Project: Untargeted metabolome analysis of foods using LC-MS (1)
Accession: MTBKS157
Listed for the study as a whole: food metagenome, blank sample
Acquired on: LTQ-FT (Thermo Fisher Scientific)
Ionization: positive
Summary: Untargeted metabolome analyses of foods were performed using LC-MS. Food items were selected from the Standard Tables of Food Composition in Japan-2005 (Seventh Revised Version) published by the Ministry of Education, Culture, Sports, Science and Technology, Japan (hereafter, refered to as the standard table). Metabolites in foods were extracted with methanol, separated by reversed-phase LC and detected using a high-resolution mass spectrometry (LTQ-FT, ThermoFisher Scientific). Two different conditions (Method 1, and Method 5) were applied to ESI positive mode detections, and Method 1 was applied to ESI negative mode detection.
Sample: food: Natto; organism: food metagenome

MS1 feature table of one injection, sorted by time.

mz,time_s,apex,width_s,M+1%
524.255,2761,2.7e5,12,34
667.310,2763,2.3e5,14,45
670.328,2764,4.3e5,12,33
633.257,2764,2.5e5,15,39
1204.616,2766,6.0e5,17,60
602.809,2766,3.0e5,17,48
388.223,2769,2.5e5,13,22
690.568,2769,2.1e5,16,-
1013.575,2770,2.3e5,13,50
789.283,2773,4.5e5,23,41
562.252,2773,3.0e5,37,-
477.787,2774,7.1e5,29,11
684.467,2776,5.2e5,13,34
517.123,2777,3.6e5,22,29
1071.265,2777,2.5e5,13,66
521.334,2777,2.4e5,16,32
690.597,2779,2.7e5,22,-
613.867,2779,2.6e5,16,-
908.385,2779,2.5e5,10,44
558.387,2779,2.1e5,15,42
507.282,2780,6.9e5,16,22
803.468,2780,5.4e5,13,37
1033.265,2780,5.0e5,11,49
639.157,2780,2.9e5,15,29
734.387,2780,2.0e5,13,-
467.229,2782,4.6e5,18,29
742.342,2782,4.4e5,16,41
926.338,2782,4.2e5,12,50
752.341,2782,3.0e5,13,46
608.366,2782,2.4e5,14,31
562.324,2783,4.3e5,14,25
580.278,2783,4.1e5,15,33
462.214,2783,3.6e5,15,28
668.436,2783,2.6e5,12,33
547.146,2783,2.5e5,9,-
802.316,2785,3.4e5,15,42
455.323,2785,2.9e5,20,19
613.879,2785,2.5e5,12,-
855.500,2785,2.2e5,28,50
673.415,2786,2.4e5,13,35
